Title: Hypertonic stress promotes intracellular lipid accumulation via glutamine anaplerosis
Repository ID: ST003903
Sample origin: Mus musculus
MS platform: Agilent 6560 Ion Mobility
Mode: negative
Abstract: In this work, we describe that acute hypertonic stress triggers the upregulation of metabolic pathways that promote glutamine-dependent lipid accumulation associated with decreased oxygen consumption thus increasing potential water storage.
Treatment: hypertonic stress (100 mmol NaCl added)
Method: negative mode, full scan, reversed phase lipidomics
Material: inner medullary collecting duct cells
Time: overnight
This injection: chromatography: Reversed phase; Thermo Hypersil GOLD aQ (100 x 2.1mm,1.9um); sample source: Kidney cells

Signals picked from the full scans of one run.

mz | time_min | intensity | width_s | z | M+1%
540.3655 | 6.21 | 1.8e4 | 11 | 1 | 34
381.3368 | 6.21 | 1.6e4 | 10 | - | -
474.2854 | 6.21 | 1.1e4 | 31 | - | -
569.0249 | 6.21 | 9.8e3 | 177 | - | -
533.0300 | 6.21 | 7.4e3 | 8 | - | -
585.3507 | 6.23 | 1.3e4 | 10 | - | -
371.2184 | 6.23 | 1.0e4 | 10 | - | -
273.0124 | 6.23 | 8.2e3 | 11 | - | -
491.0192 | 6.23 | 7.5e3 | 72 | - | -
636.3487 | 6.25 | 1.6e4 | 11 | 1 | 39
549.3631 | 6.30 | 8.2e3 | 8 | - | -
457.0153 | 6.30 | 7.6e3 | 162 | - | -
264.9916 | 6.31 | 8.0e3 | 59 | - | -
329.0050 | 6.33 | 9.3e3 | 128 | - | -
439.0130 | 6.33 | 8.7e3 | 106 | - | -
1003.6715 | 6.36 | 1.3e4 | 8 | 1 | 55
325.0050 | 6.36 | 8.0e3 | 10 | - | -
242.9915 | 6.38 | 8.4e3 | 5 | - | -
548.2966 | 6.41 | 1.8e4 | 11 | 1 | 39
534.3554 | 6.41 | 1.5e4 | 12 | - | -
1029.6871 | 6.41 | 9.5e3 | 9 | 1 | 59
452.3138 | 6.41 | 7.7e3 | 10 | - | -
441.0109 | 6.41 | 7.7e3 | 117 | - | -
315.0039 | 6.41 | 7.5e3 | 37 | - | -
381.0081 | 6.43 | 9.1e3 | 47 | - | -
305.0102 | 6.43 | 7.6e3 | 5 | - | -
230.9871 | 6.45 | 7.8e3 | 91 | - | -
475.0172 | 6.45 | 7.8e3 | 13 | - | -
503.0192 | 6.48 | 8.7e3 | 35 | - | -
263.0103 | 6.48 | 7.8e3 | 12 | - | -
337.0014 | 6.48 | 7.8e3 | 16 | - | -
601.0281 | 6.50 | 8.9e3 | 151 | - | -
291.2326 | 6.51 | 1.4e4 | 9 | - | -
411.3470 | 6.51 | 1.0e4 | 14 | - | -
365.0123 | 6.51 | 8.8e3 | 125 | - | -
254.9872 | 6.51 | 7.8e3 | 14 | - | -
515.0205 | 6.55 | 1.1e4 | 97 | - | -
1044.9320 | 6.56 | 9.9e3 | 35 | - | -
523.0203 | 6.56 | 7.9e3 | 136 | - | -
443.0157 | 6.60 | 8.3e3 | 143 | - | -
267.0009 | 6.60 | 7.6e3 | 13 | - | -
347.0072 | 6.61 | 8.0e3 | 47 | - | -
299.0037 | 6.63 | 8.2e3 | 13 | - | -
337.0087 | 6.63 | 7.7e3 | 28 | - | -
299.2585 | 6.66 | 1.0e4 | 10 | - | -
305.0074 | 6.66 | 8.2e3 | 11 | - | -
505.0150 | 6.66 | 7.7e3 | 10 | - | -
244.9845 | 6.66 | 7.5e3 | 9 | - | -
303.0028 | 6.70 | 8.2e3 | 74 | - | -
503.0180 | 6.70 | 7.8e3 | 37 | - | -
533.3428 | 6.71 | 1.5e4 | 13 | - | -
445.3162 | 6.73 | 9.3e3 | 11 | - | -
417.0118 | 6.73 | 9.1e3 | 126 | - | -
298.9992 | 6.76 | 8.6e3 | 12 | - | -
242.9886 | 6.79 | 9.8e3 | 63 | - | -
295.0026 | 6.79 | 8.0e3 | 32 | - | -
267.2324 | 6.81 | 9.0e3 | 10 | - | -
347.0020 | 6.81 | 7.7e3 | 5 | - | -
325.0009 | 6.86 | 8.8e3 | 101 | - | -
421.0157 | 6.86 | 7.6e3 | 8 | - | -
515.0226 | 6.89 | 8.0e3 | 12 | - | -
297.0017 | 6.93 | 8.6e3 | 87 | - | -
369.0020 | 6.98 | 1.0e4 | 37 | - | -
273.0097 | 6.99 | 9.8e3 | 18 | - | -
241.0086 | 6.99 | 9.3e3 | 10 | - | -
365.0084 | 7.03 | 8.2e3 | 11 | - | -
263.0017 | 7.04 | 8.3e3 | 25 | - | -
285.0001 | 7.06 | 8.9e3 | 40 | - | -
254.9873 | 7.06 | 8.4e3 | 13 | - | -
580.3972 | 7.09 | 9.7e3 | 11 | - | -
276.9967 | 7.11 | 1.0e4 | 61 | - | -
305.0063 | 7.13 | 7.7e3 | 10 | - | -
369.0074 | 7.14 | 1.0e4 | 14 | - | -
301.0048 | 7.14 | 1.0e4 | 123 | - | -
299.0027 | 7.16 | 1.1e4 | 57 | - | -
367.0087 | 7.16 | 9.0e3 | 112 | - | -
335.0069 | 7.16 | 7.8e3 | 35 | - | -
231.0030 | 7.18 | 9.1e3 | 58 | - | -
273.0088 | 7.18 | 8.7e3 | 19 | - | -
337.0025 | 7.18 | 8.3e3 | 9 | - | -
218.9994 | 7.18 | 8.1e3 | 7 | - | -
241.0072 | 7.19 | 1.0e4 | 59 | - | -
473.0142 | 7.19 | 9.6e3 | 142 | - | -
325.0036 | 7.19 | 8.0e3 | 29 | - | -
425.0156 | 7.19 | 8.0e3 | 15 | - | -
266.9877 | 7.19 | 7.6e3 | 32 | - | -
286.9991 | 7.21 | 1.1e4 | 53 | - | -
263.0061 | 7.21 | 8.4e3 | 6 | - | -
409.0072 | 7.21 | 7.6e3 | 11 | - | -
401.0090 | 7.23 | 1.2e4 | 164 | - | -
343.0063 | 7.23 | 8.2e3 | 113 | - | -
403.0116 | 7.23 | 8.1e3 | 82 | - | -
347.0071 | 7.23 | 7.6e3 | 26 | - | -
395.0111 | 7.24 | 8.9e3 | 166 | - | -
415.2858 | 7.24 | 8.4e3 | 8 | - | -
638.5768 | 7.24 | 8.3e3 | 6 | - | -
441.0166 | 7.24 | 7.7e3 | 12 | - | -
254.9871 | 7.26 | 7.9e3 | 5 | - | -
811.0469 | 7.28 | 8.1e3 | 149 | - | -
327.2523 | 7.29 | 8.7e3 | 35 | - | -
231.0869 | 7.31 | 9.4e3 | 31 | - | -
265.1472 | 7.31 | 8.9e3 | 9 | - | -
551.4663 | 7.31 | 8.4e3 | 26 | - | -
111.0449 | 7.31 | 8.1e3 | 35 | - | -
299.1491 | 7.31 | 8.0e3 | 33 | - | -
313.1645 | 7.31 | 7.8e3 | 30 | - | -
411.3471 | 7.31 | 7.8e3 | 34 | - | -
230.9873 | 7.31 | 7.5e3 | 9 | - | -
185.0813 | 7.33 | 1.0e4 | 29 | - | -
489.2719 | 7.33 | 9.7e3 | 34 | - | -
509.4204 | 7.33 | 8.0e3 | 29 | - | -
345.1550 | 7.33 | 8.0e3 | 31 | - | -
457.0137 | 7.34 | 8.3e3 | 10 | - | -
407.0104 | 7.36 | 8.4e3 | 76 | - | -
283.0009 | 7.36 | 8.4e3 | 8 | - | -
127.0397 | 7.36 | 8.3e3 | 35 | - | -
347.0107 | 7.36 | 7.6e3 | 21 | - | -
293.0016 | 7.39 | 7.8e3 | 35 | - | -
274.9982 | 7.41 | 9.8e3 | 61 | - | -
499.0183 | 7.41 | 9.1e3 | 220 | - | -
305.0095 | 7.41 | 8.1e3 | 9 | - | -
296.9967 | 7.41 | 8.0e3 | 9 | - | -
255.0054 | 7.41 | 7.9e3 | 15 | - | -
691.6042 | 7.43 | 1.2e4 | 6 | - | -
1094.9286 | 7.43 | 9.6e3 | 96 | - | -
793.0450 | 7.43 | 8.4e3 | 153 | - | -
264.9911 | 7.44 | 1.2e4 | 87 | - | -
369.0074 | 7.44 | 1.0e4 | 34 | - | -
241.0067 | 7.44 | 1.0e4 | 37 | - | -
429.0153 | 7.44 | 9.4e3 | 170 | - | -
393.0124 | 7.44 | 8.7e3 | 26 | - | -
443.0156 | 7.44 | 8.7e3 | 56 | - | -
263.0042 | 7.44 | 8.5e3 | 25 | - | -
281.0004 | 7.46 | 1.2e4 | 148 | - | -
250.9941 | 7.46 | 9.3e3 | 6 | - | -
439.0132 | 7.46 | 9.1e3 | 43 | - | -
327.0053 | 7.46 | 8.9e3 | 26 | - | -
603.0295 | 7.46 | 8.6e3 | 106 | - | -
251.0103 | 7.46 | 8.0e3 | 6 | - | -
553.0236 | 7.46 | 7.7e3 | 202 | - | -
283.2601 | 7.47 | 1.5e4 | 16 | - | -
284.9987 | 7.49 | 1.1e4 | 20 | - | -
335.0071 | 7.49 | 8.9e3 | 17 | - | -
313.2378 | 7.49 | 8.4e3 | 82 | - | -
146.9657 | 7.51 | 1.6e4 | 82 | - | -
515.0194 | 7.51 | 1.2e4 | 103 | - | -
301.0056 | 7.51 | 1.1e4 | 23 | - | -
413.0122 | 7.51 | 9.9e3 | 181 | - | -
459.2273 | 7.51 | 9.8e3 | 28 | - | -
297.1529 | 7.51 | 9.7e3 | 22 | - | -
721.0397 | 7.51 | 8.9e3 | 118 | - | -
185.0275 | 7.52 | 1.9e4 | 10 | - | -
173.0450 | 7.52 | 1.4e4 | 28 | - | -
994.5881 | 7.52 | 9.7e3 | 4 | - | -
403.1960 | 7.52 | 9.2e3 | 25 | - | -
521.0217 | 7.52 | 7.9e3 | 118 | - | -
315.1441 | 7.52 | 7.9e3 | 28 | - | -
287.1162 | 7.52 | 7.8e3 | 25 | - | -
165.0188 | 7.54 | 2.0e4 | 9 | - | -
551.3795 | 7.54 | 1.1e4 | 8 | - | -
299.2585 | 7.54 | 1.1e4 | 11 | - | -
265.1473 | 7.54 | 1.0e4 | 10 | - | -
367.0081 | 7.54 | 9.9e3 | 33 | - | -
139.0065 | 7.54 | 9.2e3 | 23 | - | -
431.2267 | 7.54 | 8.8e3 | 30 | - | -
339.1993 | 7.54 | 8.5e3 | 6 | - | -
245.1024 | 7.54 | 7.9e3 | 23 | - | -
449.0145 | 7.56 | 1.0e4 | 47 | - | -
543.0261 | 7.56 | 9.2e3 | 110 | - | -
557.0268 | 7.56 | 9.0e3 | 33 | - | -
567.0236 | 7.56 | 8.8e3 | 156 | - | -
387.2010 | 7.56 | 8.6e3 | 31 | - | -
357.1898 | 7.56 | 8.3e3 | 32 | - | -
415.2320 | 7.56 | 7.6e3 | 29 | - | -
397.3314 | 7.56 | 7.5e3 | 27 | - | -
527.0224 | 7.57 | 1.1e4 | 149 | - | -
433.0162 | 7.57 | 1.0e4 | 18 | - | -
511.0225 | 7.57 | 1.0e4 | 184 | - | -
539.0256 | 7.57 | 9.6e3 | 108 | - | -
775.0424 | 7.57 | 8.5e3 | 156 | - | -
311.0020 | 7.57 | 7.9e3 | 7 | - | -
423.3835 | 7.59 | 2.1e4 | 10 | - | -
349.0077 | 7.59 | 1.1e4 | 227 | - | -
419.0135 | 7.59 | 9.7e3 | 219 | - | -
407.0151 | 7.59 | 9.2e3 | 17 | - | -
717.0397 | 7.59 | 9.2e3 | 127 | - | -
411.0133 | 7.61 | 9.9e3 | 162 | - | -
353.0074 | 7.61 | 9.5e3 | 136 | - | -
215.0920 | 7.61 | 9.2e3 | 69 | - | -
251.0031 | 7.61 | 7.9e3 | 8 | - | -
319.2638 | 7.62 | 1.5e4 | 7 | - | -
369.0020 | 7.62 | 1.1e4 | 13 | - | -
218.9878 | 7.62 | 7.5e3 | 4 | - | -
285.0012 | 7.64 | 1.0e4 | 49 | - | -
335.0050 | 7.64 | 9.4e3 | 33 | - | -
287.0009 | 7.66 | 1.1e4 | 23 | - | -
303.0032 | 7.66 | 9.6e3 | 78 | - | -
219.0037 | 7.66 | 8.1e3 | 34 | - | -
315.0070 | 7.67 | 9.3e3 | 48 | - | -
250.9938 | 7.69 | 8.1e3 | 6 | - | -
375.0095 | 7.69 | 7.9e3 | 15 | - | -
325.2741 | 7.71 | 8.7e3 | 11 | - | -
244.9972 | 7.71 | 8.2e3 | 55 | - | -
222.9986 | 7.71 | 8.1e3 | 53 | - | -
648.4235 | 7.76 | 9.9e3 | 9 | - | -
283.0049 | 7.79 | 9.6e3 | 52 | - | -
274.9959 | 7.79 | 8.8e3 | 9 | - | -
245.0024 | 7.79 | 8.7e3 | 10 | - | -
295.0040 | 7.81 | 8.8e3 | 47 | - | -
267.0059 | 7.81 | 7.9e3 | 12 | - | -
154.9926 | 7.81 | 7.5e3 | 27 | - | -
527.0233 | 7.82 | 9.3e3 | 30 | - | -
230.9875 | 7.82 | 8.6e3 | 25 | - | -
270.9983 | 7.84 | 9.4e3 | 14 | - | -
214.9949 | 7.84 | 9.0e3 | 87 | - | -
255.0072 | 7.84 | 8.0e3 | 6 | - | -
508.3403 | 7.86 | 1.3e4 | 10 | - | -
311.0052 | 7.86 | 7.6e3 | 26 | - | -
286.9986 | 7.87 | 1.1e4 | 11 | - | -
244.9983 | 7.87 | 8.6e3 | 12 | - | -
265.0089 | 7.87 | 7.9e3 | 87 | - | -
411.0170 | 7.87 | 7.6e3 | 12 | - | -
309.0004 | 7.89 | 1.4e4 | 167 | - | -
327.0030 | 7.89 | 8.8e3 | 16 | - | -
292.9995 | 7.89 | 8.5e3 | 35 | - | -
521.0206 | 7.92 | 7.7e3 | 24 | - | -
369.0061 | 7.94 | 1.1e4 | 26 | - | -
286.9955 | 7.96 | 1.2e4 | 9 | - | -
273.0098 | 7.96 | 1.1e4 | 33 | - | -
560.3716 | 7.96 | 1.1e4 | 8 | - | -
274.9990 | 7.96 | 9.5e3 | 33 | - | -
242.9899 | 7.99 | 1.2e4 | 20 | - | -
241.0082 | 7.99 | 1.2e4 | 13 | - | -
419.0141 | 7.99 | 1.0e4 | 54 | - | -
252.9907 | 7.99 | 7.7e3 | 217 | - | -
269.0016 | 8.01 | 1.4e4 | 220 | - | -
505.0178 | 8.01 | 1.1e4 | 61 | - | -
453.3939 | 8.01 | 9.9e3 | 24 | - | -
557.0276 | 8.01 | 8.8e3 | 54 | - | -
267.0002 | 8.01 | 8.7e3 | 37 | - | -
361.0093 | 8.02 | 9.6e3 | 138 | - | -
503.0143 | 8.02 | 9.2e3 | 8 | - | -
276.9986 | 8.02 | 8.7e3 | 5 | - | -
232.9848 | 8.02 | 8.1e3 | 72 | - | -
325.0022 | 8.04 | 9.9e3 | 66 | - | -
507.0213 | 8.04 | 9.3e3 | 179 | - | -
373.1861 | 8.04 | 9.0e3 | 34 | - | -
433.0136 | 8.06 | 1.2e4 | 23 | - | -
185.0274 | 8.06 | 1.2e4 | 12 | - | -
489.2719 | 8.06 | 8.5e3 | 18 | - | -
127.0397 | 8.06 | 8.0e3 | 18 | - | -
139.0066 | 8.06 | 7.7e3 | 8 | - | -
158.9768 | 8.06 | 7.6e3 | 68 | - | -
648.4234 | 8.07 | 1.5e4 | 9 | 1 | 54
165.0185 | 8.07 | 1.4e4 | 9 | - | -
545.0235 | 8.07 | 1.0e4 | 234 | - | -
459.2284 | 8.07 | 8.5e3 | 12 | - | -
243.1596 | 8.07 | 8.3e3 | 244 | - | -
387.2013 | 8.07 | 8.2e3 | 20 | - | -
511.4353 | 8.07 | 8.1e3 | 19 | - | -
489.0184 | 8.09 | 9.3e3 | 212 | - | -
795.0446 | 8.09 | 7.8e3 | 185 | - | -
845.0508 | 8.09 | 7.7e3 | 230 | - | -
285.2062 | 8.11 | 8.1e3 | 106 | - | -
294.9973 | 8.11 | 8.1e3 | 8 | - | -
813.0481 | 8.11 | 7.7e3 | 194 | - | -
717.0397 | 8.11 | 7.6e3 | 57 | - | -
567.0247 | 8.12 | 9.7e3 | 37 | - | -
299.0043 | 8.12 | 8.3e3 | 4 | - | -
311.0046 | 8.12 | 7.5e3 | 36 | - | -
389.2695 | 8.14 | 9.3e3 | 6 | - | -
297.0014 | 8.16 | 1.0e4 | 34 | - | -
255.0067 | 8.16 | 9.4e3 | 13 | - | -
219.0036 | 8.16 | 8.2e3 | 38 | - | -
231.0038 | 8.16 | 7.9e3 | 28 | - | -
242.9881 | 8.17 | 1.1e4 | 21 | - | -
283.0048 | 8.19 | 9.5e3 | 21 | - | -
560.3712 | 8.22 | 1.4e4 | 10 | 1 | 35
273.0141 | 8.22 | 1.2e4 | 9 | - | -
287.0005 | 8.24 | 1.2e4 | 19 | - | -
250.9941 | 8.24 | 7.7e3 | 16 | - | -
449.0158 | 8.25 | 9.6e3 | 41 | - | -
254.9875 | 8.27 | 1.1e4 | 37 | - | -
255.0019 | 8.27 | 8.6e3 | 9 | - | -
295.0036 | 8.27 | 8.1e3 | 4 | - | -
266.9879 | 8.27 | 7.5e3 | 14 | - | -
286.9961 | 8.29 | 1.1e4 | 14 | - | -
274.9974 | 8.30 | 9.6e3 | 30 | - | -
336.9992 | 8.30 | 9.0e3 | 15 | - | -
431.0157 | 8.30 | 8.7e3 | 8 | - | -
915.5972 | 8.35 | 1.2e4 | 8 | 1 | 64
244.9977 | 8.35 | 9.4e3 | 17 | - | -
299.0019 | 8.35 | 9.1e3 | 20 | - | -
315.0074 | 8.35 | 8.8e3 | 47 | - | -
212.9987 | 8.35 | 7.7e3 | 17 | - | -
582.4134 | 8.42 | 1.7e4 | 10 | 1 | 39
242.9909 | 8.42 | 1.1e4 | 11 | - | -
326.9983 | 8.42 | 7.7e3 | 8 | - | -
294.9970 | 8.47 | 8.8e3 | 12 | - | -
271.0050 | 8.47 | 7.9e3 | 9 | - | -
495.4411 | 8.49 | 1.4e4 | 15 | 1 | 41
304.9982 | 8.50 | 1.0e4 | 20 | - | -
315.0025 | 8.50 | 8.2e3 | 6 | - | -
245.0021 | 8.52 | 8.0e3 | 10 | - | -
551.0197 | 8.54 | 7.8e3 | 7 | - | -
218.9876 | 8.54 | 7.7e3 | 40 | - | -
286.9993 | 8.55 | 1.3e4 | 32 | - | -
244.9846 | 8.55 | 8.8e3 | 10 | - | -
808.5330 | 8.59 | 9.0e3 | 17 | - | -
295.0012 | 8.62 | 8.4e3 | 15 | - | -
292.9952 | 8.62 | 7.6e3 | 21 | - | -
417.0100 | 8.64 | 9.6e3 | 7 | - | -
369.0331 | 8.64 | 8.3e3 | 10 | - | -
409.0112 | 8.65 | 9.2e3 | 123 | - | -
254.9945 | 8.69 | 9.6e3 | 4 | - | -
325.0000 | 8.72 | 1.0e4 | 16 | - | -
230.9873 | 8.72 | 9.5e3 | 53 | - | -
315.0070 | 8.72 | 9.1e3 | 18 | - | -
280.9999 | 8.74 | 1.2e4 | 74 | - | -
459.0169 | 8.74 | 1.1e4 | 222 | - | -
593.4058 | 8.74 | 1.0e4 | 13 | - | -
245.0013 | 8.74 | 1.0e4 | 8 | - | -
369.0086 | 8.75 | 1.0e4 | 4 | - | -
230.9990 | 8.75 | 1.0e4 | 16 | - | -
411.0107 | 8.75 | 9.4e3 | 33 | - | -
327.0029 | 8.75 | 8.6e3 | 38 | - | -
199.0007 | 8.75 | 8.3e3 | 136 | - | -
233.0033 | 8.75 | 8.0e3 | 78 | - | -
561.0270 | 8.77 | 1.1e4 | 274 | - | -
158.9768 | 8.79 | 9.3e3 | 17 | - | -
1269.7639 | 8.80 | 1.2e4 | 5 | 1 | 78
441.0119 | 8.80 | 9.9e3 | 127 | - | -
266.9996 | 8.80 | 8.9e3 | 36 | - | -
395.2423 | 8.80 | 8.4e3 | 5 | - | -
523.4712 | 8.80 | 8.0e3 | 24 | - | -
373.1855 | 8.80 | 7.8e3 | 28 | - | -
623.0314 | 8.82 | 9.5e3 | 211 | - | -
539.0228 | 8.82 | 8.9e3 | 28 | - | -
489.2721 | 8.82 | 7.9e3 | 15 | - | -
165.0185 | 8.84 | 1.2e4 | 10 | - | -
173.0453 | 8.84 | 1.2e4 | 12 | - | -
459.2276 | 8.84 | 9.3e3 | 18 | - | -
713.0371 | 8.84 | 8.6e3 | 216 | - | -
431.2275 | 8.85 | 8.1e3 | 32 | - | -
127.0398 | 8.85 | 7.8e3 | 22 | - | -
305.0057 | 8.87 | 9.8e3 | 31 | - | -
551.0265 | 8.89 | 1.1e4 | 18 | - | -
689.0372 | 8.89 | 9.8e3 | 321 | - | -
567.0231 | 8.89 | 9.2e3 | 50 | - | -
265.0090 | 8.89 | 8.1e3 | 28 | - | -
834.5490 | 8.90 | 1.2e4 | 31 | - | -
525.0238 | 8.90 | 1.0e4 | 294 | - | -
299.0033 | 8.90 | 9.5e3 | 17 | - | -
297.0011 | 8.93 | 1.1e4 | 137 | - | -
489.0204 | 8.93 | 9.3e3 | 20 | - | -
264.9911 | 8.95 | 1.0e4 | 34 | - | -
573.0266 | 8.95 | 1.0e4 | 251 | - | -
304.9969 | 8.95 | 9.4e3 | 22 | - | -
305.0207 | 8.97 | 9.0e3 | 22 | - | -
235.0005 | 8.97 | 8.2e3 | 42 | - | -
251.0050 | 8.97 | 7.5e3 | 11 | - | -
333.0094 | 8.98 | 1.2e4 | 137 | - | -
327.0053 | 8.98 | 9.5e3 | 18 | - | -
243.0045 | 8.98 | 7.9e3 | 25 | - | -
283.0018 | 9.00 | 9.6e3 | 50 | - | -
337.0076 | 9.02 | 1.0e4 | 31 | - | -
347.0109 | 9.02 | 9.1e3 | 12 | - | -
230.9875 | 9.02 | 8.8e3 | 24 | - | -
231.0041 | 9.02 | 8.6e3 | 15 | - | -
216.9912 | 9.02 | 8.5e3 | 235 | - | -
204.9906 | 9.05 | 1.4e4 | 221 | - | -
286.9981 | 9.05 | 1.2e4 | 21 | - | -
272.9968 | 9.07 | 8.4e3 | 9 | - | -
214.9948 | 9.07 | 7.9e3 | 50 | - | -
465.4308 | 9.08 | 1.8e4 | 14 | 1 | 31
273.0092 | 9.08 | 1.1e4 | 57 | - | -
417.0088 | 9.08 | 9.8e3 | 8 | - | -
315.0050 | 9.10 | 1.0e4 | 26 | - | -
254.9880 | 9.13 | 1.0e4 | 29 | - | -
830.5942 | 9.17 | 7.6e3 | 20 | - | -
499.0190 | 9.18 | 1.0e4 | 96 | - | -
282.9984 | 9.18 | 9.1e3 | 7 | - | -
242.9884 | 9.20 | 1.1e4 | 50 | - | -
264.9951 | 9.20 | 9.8e3 | 17 | - | -
223.0018 | 9.20 | 8.0e3 | 12 | - | -
369.3007 | 9.23 | 1.0e4 | 16 | - | -
251.0017 | 9.23 | 7.8e3 | 6 | - | -
315.0090 | 9.25 | 8.5e3 | 10 | - | -
252.9980 | 9.25 | 7.8e3 | 6 | - | -
651.4428 | 9.27 | 1.2e4 | 12 | - | -
677.4334 | 9.27 | 9.6e3 | 8 | - | -
335.2959 | 9.28 | 2.0e4 | 8 | - | -
536.3723 | 9.30 | 1.0e4 | 8 | - | -
230.9969 | 9.30 | 1.0e4 | 19 | - | -
266.9976 | 9.32 | 9.2e3 | 12 | - | -
212.9991 | 9.33 | 9.1e3 | 14 | - | -
415.0149 | 9.35 | 1.3e4 | 188 | - | -
242.9909 | 9.35 | 1.3e4 | 13 | - | -
829.5925 | 9.37 | 1.4e4 | 9 | - | -
359.0035 | 9.37 | 1.2e4 | 138 | - | -
